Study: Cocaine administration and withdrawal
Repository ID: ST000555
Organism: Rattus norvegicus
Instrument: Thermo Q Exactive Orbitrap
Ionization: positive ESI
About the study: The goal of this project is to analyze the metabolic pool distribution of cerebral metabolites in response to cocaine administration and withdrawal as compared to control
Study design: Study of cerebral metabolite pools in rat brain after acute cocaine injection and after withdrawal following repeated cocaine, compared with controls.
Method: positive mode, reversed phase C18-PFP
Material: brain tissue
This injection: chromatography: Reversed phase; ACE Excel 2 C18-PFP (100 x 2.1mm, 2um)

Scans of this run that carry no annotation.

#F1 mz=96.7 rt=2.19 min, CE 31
Mass  I
55.1  8
68.2  13
69.1  100
79.1  11

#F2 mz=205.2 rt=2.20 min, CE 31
Mass  I
188.1  100

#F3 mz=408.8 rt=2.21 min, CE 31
Mass  I
146.2  2
188.1  27
205.1  100

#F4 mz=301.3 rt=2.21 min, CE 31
Mass  I
101.2  10
119.2  4
145.1  97
146.1  9
159.1  47
160.2  18
161.1  6
164.2  4
171.1  4
175.3  3
185.2  4
187.2  5
188.2  4
193.3  7
201.1  67
202.2  18
203.2  17
204.3  3
216.2  5
218.4  4
220.3  10
221.4  3
227.1  3
228.3  3
229.4  6
230.3  14
241.3  4
242.2  3
244.2  100
245.2  44
246.3  4
259.3  4
271.2  8
272.2  3
286.2  74
287.3  18

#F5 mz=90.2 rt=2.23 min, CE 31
Mass  I
55.3  1
59.8  3
60.7  8
61.5  26
62.1  73
72.0  100
73.2  9
90.2  13

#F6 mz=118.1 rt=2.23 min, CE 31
Mass  I
72.1  100

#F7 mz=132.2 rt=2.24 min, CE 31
Mass  I
86.3  100

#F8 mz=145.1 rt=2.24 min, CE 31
Mass  I
85.1  100
86.1  6
98.2  1
99.1  5
103.1  5
118.1  4
127.1  59

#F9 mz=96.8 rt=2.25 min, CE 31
Mass  I
55.1  14
68.0  3
69.1  100
79.1  59
80.1  13
97.1  12

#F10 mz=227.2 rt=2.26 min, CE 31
Mass  I
100.1  6
117.2  2
209.2  100
210.2  3

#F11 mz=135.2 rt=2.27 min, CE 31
Mass  I
89.2  100
107.0  2
117.0  1

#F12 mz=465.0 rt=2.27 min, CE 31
Mass  I
143.2  1
161.1  5
189.0  12
286.2  3
304.2  2
317.3  3
337.7  2
391.4  2
395.3  5
396.1  4
400.5  5
402.0  4
409.2  6
410.1  2
420.7  2
428.2  2
438.2  7
442.3  1
444.2  100
445.1  2
446.4  8
447.3  3
452.9  27
453.8  2
456.1  2
457.0  5

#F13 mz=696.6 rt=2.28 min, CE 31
Mass  I
315.1  6
317.2  17
426.2  6
428.3  8
444.0  5
446.2  19
536.1  22
537.0  8
544.9  73
545.6  40
557.3  6
572.1  9
575.5  15
576.5  6
590.3  6
593.8  12
602.6  32
603.5  5
613.0  10
613.8  5
621.9  27
622.9  7
631.0  57
631.9  12
637.1  6
640.1  47
645.8  5
656.1  6
665.7  14
669.9  10
671.2  12
674.6  36
675.3  10
678.7  30
679.5  15
687.6  100

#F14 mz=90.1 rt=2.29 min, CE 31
Mass  I
57.2  1
59.8  1
60.9  10
62.0  100
72.1  92
73.1  9
89.9  2

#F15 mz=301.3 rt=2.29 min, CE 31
Mass  I
101.2  8
119.2  2
133.2  1
143.2  1
145.1  42
146.2  4
147.2  1
158.2  3
159.1  15
160.2  20
161.2  3
171.2  3
177.2  2
185.2  2
188.3  2
201.2  56
202.2  10
203.2  10
204.3  1
215.2  1
216.3  2
218.4  3
220.2  27
221.3  4
229.2  8
230.3  8
231.3  1
241.3  5
242.2  5
244.2  100
245.2  17
258.3  3
259.2  1
284.3  1
286.3  2

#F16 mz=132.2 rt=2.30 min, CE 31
Mass  I
86.2  100

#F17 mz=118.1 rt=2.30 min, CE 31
Mass  I
72.1  100

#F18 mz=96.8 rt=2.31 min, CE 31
Mass  I
55.1  12
59.0  5
69.2  100
79.2  71
96.9  11

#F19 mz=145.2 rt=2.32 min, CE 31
Mass  I
85.1  100
86.1  6
98.1  1
99.1  4
103.1  4
127.1  52

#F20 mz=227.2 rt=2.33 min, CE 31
Mass  I
100.1  6
117.1  2
209.2  100
210.2  5

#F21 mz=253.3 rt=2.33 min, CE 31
Mass  I
120.1  1
140.2  1
154.1  3
169.2  1
197.3  3
210.2  3
225.2  100
226.3  7
235.1  2

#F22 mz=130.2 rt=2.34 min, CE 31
Mass  I
57.2  17
72.2  1
74.1  100
75.1  4
84.2  3
102.2  1
112.2  1
130.2  44

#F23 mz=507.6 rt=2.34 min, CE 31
Mass  I
195.2  2
223.1  2
225.2  21
226.2  2
279.4  2
288.2  5
317.2  5
337.7  2
395.0  4
397.2  3
401.9  8
406.5  5
415.2  15
415.8  3
428.4  3
431.1  4
435.0  3
441.6  2
442.5  2
446.3  17
447.3  4
450.9  18
455.8  4
457.1  3
464.8  43
465.9  13
467.0  2
477.9  2
484.5  68
485.5  8
486.1  2
489.8  22
495.7  100
496.6  3
497.5  2
498.7  2

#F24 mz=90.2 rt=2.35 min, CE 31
Mass  I
59.0  3
60.2  4
61.2  25
62.0  100
72.0  100
73.1  4
90.2  5

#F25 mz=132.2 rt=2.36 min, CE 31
Mass  I
86.1  100

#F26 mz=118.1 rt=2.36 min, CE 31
Mass  I
72.2  100

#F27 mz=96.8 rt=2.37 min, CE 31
Mass  I
55.2  31
67.0  6
68.3  15
69.2  100
79.1  70

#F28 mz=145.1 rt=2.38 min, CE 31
Mass  I
85.1  100
86.1  7
88.1  2
98.1  1
99.2  4
103.1  5
127.1  55
128.2  1

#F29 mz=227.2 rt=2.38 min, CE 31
Mass  I
100.2  6
117.1  2
209.1  100
210.2  3

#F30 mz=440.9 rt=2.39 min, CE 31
Mass  I
173.1  1
201.1  5
340.8  100
384.4  2
431.9  7

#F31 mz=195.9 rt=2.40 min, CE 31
Mass  I
89.1  2
133.1  1
137.1  2
138.2  2
149.1  1
150.1  2
151.0  3
153.1  2
154.2  3
164.0  100
167.1  2
168.1  2
177.0  4
178.1  6
179.1  2
181.3  1
182.0  1

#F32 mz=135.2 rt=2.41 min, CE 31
Mass  I
89.2  100
107.0  2

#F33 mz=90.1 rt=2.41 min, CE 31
Mass  I
59.3  3
60.3  6
61.1  20
62.0  100
72.1  97
73.1  4
90.1  7

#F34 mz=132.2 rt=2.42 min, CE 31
Mass  I
86.1  100

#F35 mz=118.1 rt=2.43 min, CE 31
Mass  I
72.1  100

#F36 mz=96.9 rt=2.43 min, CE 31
Mass  I
53.1  4
55.1  18
69.1  100
79.1  49
82.2  3
97.2  3

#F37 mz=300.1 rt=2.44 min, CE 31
Mass  I
283.1  100

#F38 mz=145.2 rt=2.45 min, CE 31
Mass  I
85.1  100
86.2  7
99.2  5
103.1  5
127.0  55

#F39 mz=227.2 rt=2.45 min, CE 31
Mass  I
100.1  6
114.1  2
117.2  2
209.2  100
210.3  4

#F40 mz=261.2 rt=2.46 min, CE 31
Mass  I
86.1  29
132.1  100
133.2  1
148.1  1
198.2  4
215.2  1
242.2  2
243.1  6
244.2  30
